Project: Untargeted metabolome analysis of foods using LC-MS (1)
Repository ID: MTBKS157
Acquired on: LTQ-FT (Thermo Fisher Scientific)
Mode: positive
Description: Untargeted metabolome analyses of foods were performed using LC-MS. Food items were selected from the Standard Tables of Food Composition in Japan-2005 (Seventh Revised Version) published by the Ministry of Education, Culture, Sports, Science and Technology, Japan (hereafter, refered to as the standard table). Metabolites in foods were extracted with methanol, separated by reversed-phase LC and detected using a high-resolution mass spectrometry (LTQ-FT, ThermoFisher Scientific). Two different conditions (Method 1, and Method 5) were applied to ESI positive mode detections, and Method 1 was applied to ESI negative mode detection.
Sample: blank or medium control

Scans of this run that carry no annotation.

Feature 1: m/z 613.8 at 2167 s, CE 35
peak 307.5 / 53
peak 430.3 / 14
peak 458.4 / 24
peak 481.5 / 48
peak 487.7 / 24
peak 520.1 / 100
peak 596.0 / 55

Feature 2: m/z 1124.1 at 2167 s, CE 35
peak 791.9 / 34
peak 1097.5 / 67
peak 1105.7 / 100
peak 1124.4 / 51

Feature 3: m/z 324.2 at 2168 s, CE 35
peak 268.2 / 100

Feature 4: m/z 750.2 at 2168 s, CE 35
peak 411.1 / 100
peak 517.6 / 73
peak 706.0 / 77

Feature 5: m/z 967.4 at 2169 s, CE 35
peak 436.1 / 11
peak 815.6 / 100
peak 930.9 / 20
peak 948.4 / 34

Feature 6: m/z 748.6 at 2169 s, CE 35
peak 309.2 / 100
peak 489.1 / 46
peak 699.9 / 54
peak 706.5 / 51
peak 731.4 / 55

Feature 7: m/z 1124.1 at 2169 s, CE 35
peak 525.4 / 100
peak 780.6 / 79
peak 1035.5 / 62

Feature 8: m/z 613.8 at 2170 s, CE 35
peak 222.1 / 36
peak 455.4 / 16
peak 550.0 / 21
peak 566.6 / 94
peak 570.2 / 74
peak 585.5 / 57
peak 586.7 / 40
peak 595.0 / 100
peak 596.5 / 23

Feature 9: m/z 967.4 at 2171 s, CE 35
peak 585.3 / 55
peak 587.9 / 100
peak 847.4 / 30

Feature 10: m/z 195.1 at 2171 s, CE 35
peak 89.0 / 6
peak 112.8 / 4
peak 132.9 / 17
peak 138.1 / 100
peak 151.0 / 5
peak 153.9 / 25
peak 177.0 / 9

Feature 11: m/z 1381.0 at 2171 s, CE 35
peak 578.8 / 37
peak 1333.7 / 100

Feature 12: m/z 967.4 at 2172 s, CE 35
peak 774.2 / 100
peak 887.5 / 78
peak 907.9 / 54

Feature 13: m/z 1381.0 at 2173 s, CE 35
peak 753.1 / 59
peak 1241.4 / 100

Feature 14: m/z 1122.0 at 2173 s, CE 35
peak 471.0 / 3
peak 532.1 / 9
peak 555.3 / 10
peak 790.3 / 18
peak 878.0 / 14
peak 890.0 / 21
peak 990.2 / 100
peak 991.5 / 4
peak 1104.3 / 8
peak 1122.3 / 27

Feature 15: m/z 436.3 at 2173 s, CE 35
peak 261.5 / 3
peak 275.2 / 4
peak 351.0 / 5
peak 357.7 / 3
peak 373.1 / 7
peak 390.9 / 12
peak 392.1 / 100
peak 419.1 / 14
peak 426.3 / 8
peak 436.6 / 6

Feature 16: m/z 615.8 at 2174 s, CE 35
peak 551.4 / 100
peak 583.4 / 81
peak 597.7 / 37
peak 606.5 / 47

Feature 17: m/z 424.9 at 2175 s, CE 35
peak 219.1 / 21
peak 299.7 / 14
peak 335.2 / 13
peak 365.8 / 53
peak 378.9 / 43
peak 381.4 / 82
peak 384.1 / 55
peak 387.4 / 37
peak 407.2 / 100

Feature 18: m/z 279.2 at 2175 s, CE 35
peak 133.1 / 4
peak 149.0 / 9
peak 167.0 / 14
peak 177.2 / 5
peak 204.8 / 100
peak 215.9 / 4
peak 234.1 / 5
peak 258.7 / 20
peak 261.2 / 4
peak 262.0 / 5

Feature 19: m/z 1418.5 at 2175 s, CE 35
peak 648.1 / 48
peak 675.1 / 42
peak 1175.6 / 100

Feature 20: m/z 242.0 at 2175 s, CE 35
peak 157.9 / 9
peak 199.6 / 14
peak 200.8 / 100
peak 219.2 / 16
peak 224.1 / 28

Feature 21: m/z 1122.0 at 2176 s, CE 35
peak 431.9 / 7
peak 754.2 / 13
peak 878.3 / 15
peak 890.2 / 100
peak 971.1 / 19
peak 989.8 / 9
peak 1057.7 / 10

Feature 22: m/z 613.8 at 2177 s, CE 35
peak 349.5 / 69
peak 381.5 / 17
peak 468.1 / 14
peak 473.4 / 22
peak 560.0 / 51
peak 568.1 / 12
peak 595.4 / 26
peak 596.8 / 100

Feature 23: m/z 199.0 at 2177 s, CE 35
peak 83.0 / 52
peak 85.9 / 39
peak 92.9 / 48
peak 95.9 / 72
peak 97.1 / 42
peak 98.1 / 39
peak 100.1 / 49
peak 107.0 / 45
peak 111.0 / 49
peak 128.0 / 45
peak 139.1 / 53
peak 157.9 / 92
peak 180.1 / 59
peak 181.2 / 100

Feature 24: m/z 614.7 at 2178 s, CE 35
peak 213.8 / 15
peak 359.4 / 32
peak 428.1 / 40
peak 457.2 / 18
peak 479.2 / 14
peak 539.8 / 20
peak 550.5 / 36
peak 569.2 / 15
peak 574.1 / 26
peak 578.9 / 100
peak 579.6 / 18
peak 585.0 / 41
peak 595.8 / 40
peak 597.1 / 79

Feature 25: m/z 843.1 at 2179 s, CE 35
peak 746.6 / 72
peak 807.5 / 49
peak 828.9 / 100

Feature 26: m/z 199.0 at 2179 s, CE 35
peak 68.9 / 25
peak 73.6 / 11
peak 81.1 / 21
peak 82.6 / 18
peak 86.1 / 16
peak 94.0 / 8
peak 95.2 / 8
peak 96.9 / 43
peak 100.1 / 14
peak 107.1 / 13
peak 121.0 / 33
peak 158.0 / 100
peak 180.2 / 12
peak 181.1 / 31

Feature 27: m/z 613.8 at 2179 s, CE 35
peak 181.3 / 31
peak 272.9 / 100
peak 523.2 / 35
peak 568.1 / 74
peak 593.2 / 91

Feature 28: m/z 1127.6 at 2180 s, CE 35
peak 1109.2 / 100

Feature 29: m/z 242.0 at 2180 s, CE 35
peak 128.1 / 4
peak 200.9 / 100
peak 224.2 / 49

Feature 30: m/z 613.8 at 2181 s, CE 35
peak 533.8 / 70
peak 551.5 / 100

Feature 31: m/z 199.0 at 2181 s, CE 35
peak 68.9 / 11
peak 81.0 / 26
peak 84.0 / 57
peak 84.9 / 25
peak 93.2 / 34
peak 99.0 / 53
peak 99.9 / 35
peak 111.1 / 57
peak 114.2 / 34
peak 117.0 / 84
peak 139.1 / 37
peak 153.1 / 100
peak 158.0 / 96
peak 180.8 / 57

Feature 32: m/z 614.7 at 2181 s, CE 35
peak 438.9 / 38
peak 573.0 / 21
peak 597.3 / 47
peak 612.7 / 100

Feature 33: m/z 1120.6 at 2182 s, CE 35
peak 714.9 / 100

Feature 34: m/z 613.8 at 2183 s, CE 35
peak 472.6 / 11
peak 537.3 / 20
peak 569.0 / 100
peak 573.1 / 34
peak 586.5 / 45
peak 595.9 / 27
peak 601.1 / 93

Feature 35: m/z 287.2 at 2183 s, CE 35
peak 188.9 / 59
peak 211.2 / 53
peak 269.2 / 100

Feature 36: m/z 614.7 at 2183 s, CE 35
peak 341.3 / 80
peak 442.6 / 66
peak 597.1 / 100

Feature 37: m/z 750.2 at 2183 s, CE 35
peak 226.9 / 100
peak 302.4 / 33
peak 607.3 / 68
peak 637.6 / 58
peak 664.0 / 61
peak 737.8 / 75

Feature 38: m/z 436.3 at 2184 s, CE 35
peak 297.4 / 6
peak 348.9 / 10
peak 356.3 / 26
peak 357.1 / 14
peak 369.6 / 18
peak 392.4 / 100
peak 394.7 / 10
peak 401.5 / 18
peak 418.9 / 13

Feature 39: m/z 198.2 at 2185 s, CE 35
peak 79.0 / 48
peak 80.8 / 34
peak 82.9 / 43
peak 93.0 / 50
peak 95.0 / 41
peak 96.9 / 100
peak 99.9 / 38
peak 107.0 / 52
peak 110.9 / 63
peak 114.0 / 38
peak 121.0 / 69
peak 128.1 / 33
peak 141.8 / 34
peak 156.2 / 34

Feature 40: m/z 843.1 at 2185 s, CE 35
peak 357.8 / 100
peak 369.0 / 24
peak 511.2 / 63

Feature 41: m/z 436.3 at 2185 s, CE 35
peak 279.2 / 4
peak 355.3 / 3
peak 378.3 / 4
peak 391.1 / 100
peak 391.8 / 11
peak 395.3 / 25

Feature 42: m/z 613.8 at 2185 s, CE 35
peak 233.8 / 35
peak 353.3 / 45
peak 358.3 / 100

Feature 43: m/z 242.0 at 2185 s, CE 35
peak 163.2 / 10
peak 169.4 / 14
peak 200.9 / 100
peak 210.0 / 10
peak 225.3 / 12

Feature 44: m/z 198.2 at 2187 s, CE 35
peak 68.8 / 44
peak 72.0 / 34
peak 82.9 / 43
peak 95.0 / 20
peak 97.0 / 100
peak 100.0 / 21
peak 110.4 / 17
peak 111.1 / 22
peak 114.0 / 16
peak 121.1 / 23
peak 128.2 / 20
peak 156.9 / 33
peak 163.1 / 17
peak 180.1 / 21

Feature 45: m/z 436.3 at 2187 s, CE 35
peak 278.7 / 4
peak 323.3 / 6
peak 357.9 / 4
peak 367.7 / 6
peak 391.2 / 100
peak 395.3 / 4
peak 403.0 / 6
peak 418.2 / 9

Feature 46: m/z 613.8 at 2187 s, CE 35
peak 541.5 / 58
peak 584.5 / 100

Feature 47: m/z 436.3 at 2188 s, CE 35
peak 209.3 / 8
peak 312.3 / 4
peak 377.1 / 3
peak 390.5 / 8
peak 391.2 / 100
peak 392.5 / 5
peak 401.3 / 3
peak 417.9 / 11
peak 419.3 / 4

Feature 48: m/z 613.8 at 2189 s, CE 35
peak 567.1 / 100

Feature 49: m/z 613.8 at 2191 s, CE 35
peak 284.2 / 100
peak 454.9 / 33
peak 583.5 / 44
peak 589.4 / 40

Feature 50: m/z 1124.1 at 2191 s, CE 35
peak 339.3 / 100
peak 721.7 / 81

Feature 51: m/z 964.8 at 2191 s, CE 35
peak 673.5 / 86
peak 835.9 / 68
peak 917.6 / 100
peak 946.0 / 51

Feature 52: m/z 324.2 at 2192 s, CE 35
peak 212.1 / 4
peak 268.1 / 100

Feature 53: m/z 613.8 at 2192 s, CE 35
peak 287.5 / 41
peak 321.9 / 86
peak 338.4 / 52
peak 571.0 / 27
peak 591.3 / 100
peak 595.8 / 81
peak 613.5 / 43

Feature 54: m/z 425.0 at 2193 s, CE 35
peak 175.0 / 5
peak 218.8 / 6
peak 239.3 / 9
peak 284.2 / 14
peak 297.5 / 10
peak 331.6 / 36
peak 363.1 / 11
peak 364.7 / 7
peak 379.0 / 39
peak 384.3 / 11
peak 394.0 / 15
peak 395.5 / 23
peak 406.5 / 21
peak 407.3 / 100

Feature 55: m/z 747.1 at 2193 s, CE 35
peak 344.4 / 84
peak 355.0 / 24
peak 461.3 / 89
peak 571.2 / 94
peak 700.2 / 100
peak 711.3 / 100
peak 722.0 / 88
peak 729.0 / 37

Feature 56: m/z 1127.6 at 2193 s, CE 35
peak 834.5 / 100
peak 960.5 / 36

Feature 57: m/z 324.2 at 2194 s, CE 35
peak 268.1 / 100

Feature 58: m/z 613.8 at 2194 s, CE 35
peak 310.9 / 14
peak 381.6 / 41
peak 423.3 / 35
peak 430.0 / 51
peak 552.2 / 42
peak 595.5 / 100
peak 596.1 / 21

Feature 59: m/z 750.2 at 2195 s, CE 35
peak 317.3 / 100

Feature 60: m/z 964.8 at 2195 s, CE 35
peak 552.2 / 34
peak 782.9 / 100

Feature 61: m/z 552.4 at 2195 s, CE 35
peak 385.4 / 30
peak 463.4 / 100
peak 492.5 / 23
peak 495.2 / 14
peak 511.6 / 31
peak 535.2 / 47

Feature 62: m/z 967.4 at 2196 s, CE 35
peak 422.5 / 25
peak 929.4 / 100

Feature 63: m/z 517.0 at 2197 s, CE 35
peak 382.3 / 100
peak 428.7 / 92
peak 496.1 / 53

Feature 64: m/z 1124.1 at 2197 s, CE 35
peak 312.7 / 100
peak 328.6 / 73
peak 604.8 / 32
peak 616.7 / 41

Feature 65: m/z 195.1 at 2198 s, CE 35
peak 133.0 / 19
peak 136.8 / 4
peak 138.0 / 100
peak 154.0 / 25
peak 177.3 / 8

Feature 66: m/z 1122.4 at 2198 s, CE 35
peak 707.8 / 17
peak 777.8 / 11
peak 878.2 / 5
peak 889.9 / 11
peak 990.1 / 100
peak 991.1 / 6
peak 1077.4 / 5
peak 1085.9 / 10
peak 1104.7 / 13
peak 1122.2 / 33

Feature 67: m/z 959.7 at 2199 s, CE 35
peak 473.5 / 25
peak 550.2 / 23
peak 940.5 / 100

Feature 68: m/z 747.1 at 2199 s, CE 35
peak 559.0 / 43
peak 607.5 / 30
peak 651.2 / 100
peak 673.5 / 17
peak 735.1 / 84

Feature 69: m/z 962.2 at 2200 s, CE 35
peak 509.0 / 31
peak 938.3 / 100

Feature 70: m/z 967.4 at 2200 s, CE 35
peak 851.1 / 21
peak 967.8 / 100

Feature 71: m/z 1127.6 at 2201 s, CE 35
peak 448.6 / 100
peak 1071.0 / 25

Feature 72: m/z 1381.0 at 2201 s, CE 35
peak 477.3 / 67
peak 581.2 / 31
peak 778.9 / 19
peak 954.0 / 100
peak 1371.6 / 62

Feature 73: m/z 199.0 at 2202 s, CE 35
peak 79.1 / 9
peak 81.0 / 18
peak 82.9 / 36
peak 83.9 / 21
peak 97.1 / 14
peak 110.8 / 10
peak 112.0 / 18
peak 113.8 / 19
peak 124.2 / 10
peak 139.0 / 16
peak 157.9 / 100
peak 163.1 / 41
peak 178.3 / 14
peak 181.3 / 20

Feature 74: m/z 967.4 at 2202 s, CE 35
peak 520.3 / 20
peak 893.0 / 100
peak 910.9 / 23

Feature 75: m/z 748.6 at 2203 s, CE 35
peak 721.5 / 100

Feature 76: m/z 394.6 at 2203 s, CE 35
peak 313.1 / 100
peak 344.0 / 21

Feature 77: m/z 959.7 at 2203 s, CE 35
peak 392.7 / 100
peak 912.9 / 76
peak 960.0 / 79

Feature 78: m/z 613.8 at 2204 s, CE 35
peak 420.2 / 94
peak 518.1 / 100

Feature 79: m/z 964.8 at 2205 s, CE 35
peak 402.6 / 100
peak 511.5 / 34

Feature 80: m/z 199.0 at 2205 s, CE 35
peak 66.7 / 26
peak 81.0 / 30
peak 82.8 / 61
peak 85.3 / 30
peak 91.9 / 25
peak 96.9 / 85
peak 100.1 / 12
peak 107.1 / 11
peak 116.2 / 20
peak 122.8 / 15
peak 128.2 / 18
peak 139.0 / 55
peak 158.0 / 100
peak 181.9 / 18

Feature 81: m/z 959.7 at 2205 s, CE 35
peak 274.8 / 100
peak 382.3 / 38
peak 597.5 / 60
peak 870.0 / 26
peak 913.4 / 28
peak 919.4 / 91
peak 941.6 / 30

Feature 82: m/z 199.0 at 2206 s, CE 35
peak 81.0 / 40
peak 82.4 / 24
peak 83.1 / 32
peak 93.3 / 15
peak 97.0 / 52
peak 100.0 / 17
peak 107.0 / 17
peak 110.9 / 43
peak 121.1 / 34
peak 125.0 / 15
peak 140.0 / 15
peak 157.8 / 92
peak 163.1 / 30
peak 181.1 / 100

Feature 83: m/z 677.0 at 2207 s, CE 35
peak 631.7 / 100

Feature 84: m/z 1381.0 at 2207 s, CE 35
peak 575.9 / 100
peak 1107.2 / 58

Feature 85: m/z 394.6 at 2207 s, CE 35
peak 191.1 / 60
peak 246.8 / 27
peak 248.5 / 56
peak 290.1 / 100
peak 349.2 / 31
peak 353.2 / 88
peak 376.0 / 83
peak 376.6 / 76
peak 377.3 / 77

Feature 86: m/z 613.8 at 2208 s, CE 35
peak 370.9 / 28
peak 455.5 / 9
peak 479.8 / 10
peak 486.2 / 13
peak 523.3 / 17
peak 568.1 / 48
peak 577.9 / 100
peak 586.0 / 37
peak 590.5 / 61
peak 596.4 / 54

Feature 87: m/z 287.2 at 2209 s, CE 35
peak 111.1 / 23
peak 127.2 / 27
peak 157.0 / 17
peak 174.7 / 11
peak 188.9 / 15
peak 199.2 / 24
peak 223.0 / 12
peak 225.2 / 33
peak 241.0 / 50
peak 245.6 / 43
peak 259.2 / 6
peak 265.9 / 24
peak 269.0 / 85
peak 271.6 / 100

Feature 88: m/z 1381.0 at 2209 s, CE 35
peak 1070.8 / 100

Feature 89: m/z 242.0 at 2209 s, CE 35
peak 171.0 / 26
peak 201.0 / 100
peak 218.5 / 8
peak 224.3 / 17

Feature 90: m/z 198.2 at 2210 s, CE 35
peak 68.9 / 21
peak 78.9 / 20
peak 81.1 / 25
peak 82.9 / 82
peak 93.0 / 28
peak 94.9 / 23
peak 97.0 / 100
peak 99.9 / 21
peak 110.9 / 42
peak 113.9 / 22
peak 121.1 / 18
peak 128.2 / 18
peak 156.7 / 37
peak 180.3 / 33

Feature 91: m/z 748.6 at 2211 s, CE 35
peak 487.7 / 100
peak 499.7 / 50
